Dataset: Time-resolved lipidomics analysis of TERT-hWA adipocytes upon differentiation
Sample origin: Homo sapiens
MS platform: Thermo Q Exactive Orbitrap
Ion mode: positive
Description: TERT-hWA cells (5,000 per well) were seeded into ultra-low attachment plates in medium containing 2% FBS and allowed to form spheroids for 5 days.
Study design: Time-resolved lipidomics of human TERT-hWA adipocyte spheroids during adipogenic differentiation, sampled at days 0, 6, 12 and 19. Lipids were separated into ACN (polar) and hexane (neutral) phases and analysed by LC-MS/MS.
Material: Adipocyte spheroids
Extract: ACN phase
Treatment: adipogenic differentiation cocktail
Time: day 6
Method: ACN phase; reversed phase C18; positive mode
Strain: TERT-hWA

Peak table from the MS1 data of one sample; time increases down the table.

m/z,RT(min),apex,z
845.800,21.85,5.2e4,-
538.801,21.85,4.5e4,-
378.901,21.94,1.0e5,-
762.821,21.98,8.9e4,-
319.284,21.98,5.3e4,-
441.211,21.98,5.2e4,-
803.544,22.03,4.7e4,-
606.788,22.03,4.6e4,-
252.217,22.03,4.6e4,-
380.228,22.03,4.4e4,-
489.877,22.03,4.2e4,-
585.477,22.03,4.1e4,-
330.264,22.07,5.0e4,-
824.770,22.12,8.1e4,-
258.207,22.12,5.5e4,-
305.172,22.12,4.5e4,-
344.207,22.12,4.3e4,-
350.218,22.12,4.1e4,-
829.726,22.16,6.7e4,-
427.847,22.16,5.7e4,-
820.779,22.16,5.5e4,-
613.184,22.16,5.1e4,-
568.325,22.16,4.6e4,-
286.165,22.16,4.4e4,-
365.346,22.16,4.2e4,-
709.826,22.21,8.0e4,-
1032.775,22.21,4.5e4,-
327.382,22.29,5.7e4,-
562.521,22.29,5.1e4,-
283.175,22.29,5.0e4,-
560.424,22.29,4.9e4,-
341.267,22.29,4.5e4,-
353.194,22.34,5.0e4,-
286.274,22.34,4.9e4,-
701.409,22.34,4.4e4,-
830.808,22.38,5.4e4,-
279.194,22.38,5.0e4,-
276.145,22.38,4.3e4,-
818.782,22.43,8.2e4,-
379.253,22.43,5.3e4,-
329.230,22.43,5.1e4,-
355.173,22.43,5.1e4,-
280.176,22.47,4.4e4,-
300.181,22.52,5.6e4,-
538.800,22.56,5.3e4,-
507.860,22.56,4.3e4,-
253.105,22.60,5.4e4,-
672.526,22.60,5.3e4,-
534.864,22.65,4.7e4,-
909.789,22.69,7.9e4,-
300.254,22.69,5.7e4,-
341.094,22.69,4.8e4,-
409.272,22.69,4.5e4,-
460.306,22.69,4.4e4,-
322.295,22.74,4.6e4,-
376.060,22.74,4.5e4,-
904.834,22.78,9.2e4,-
886.769,22.78,6.0e4,-
304.212,22.78,5.3e4,-
337.162,22.83,5.3e4,-
402.825,22.87,5.5e4,-
910.793,22.87,5.0e4,-
878.817,22.91,5.6e4,-
439.872,22.91,4.9e4,-
557.446,22.96,6.8e4,-
295.943,22.96,5.7e4,-
562.521,22.96,5.5e4,-
464.294,22.96,5.5e4,-
268.155,22.96,5.1e4,-
319.285,22.96,4.8e4,-
355.173,22.96,4.6e4,-
289.178,23.00,5.7e4,-
536.803,23.00,5.0e4,-
300.114,23.00,5.0e4,-
344.186,23.00,4.6e4,-
635.880,23.00,4.2e4,-
400.298,23.05,4.8e4,-
555.177,23.09,5.0e4,-
538.800,23.09,4.8e4,-
357.204,23.09,4.6e4,-
489.877,23.09,3.9e4,-
852.803,23.14,5.3e4,-
267.269,23.14,5.1e4,-
262.051,23.14,4.8e4,-
349.237,23.18,5.2e4,-
305.172,23.18,5.1e4,-
514.876,23.18,5.1e4,-
560.424,23.18,4.9e4,-
563.371,23.22,5.0e4,-
699.797,23.22,4.2e4,-
427.246,23.27,5.5e4,-
295.190,23.31,5.4e4,-
252.217,23.31,5.3e4,-
568.325,23.31,4.8e4,-
257.175,23.31,4.4e4,-
820.779,23.36,5.2e4,-
674.775,23.36,4.7e4,-
601.472,23.45,4.9e4,-
381.341,23.53,5.4e4,-
252.051,23.53,5.0e4,-
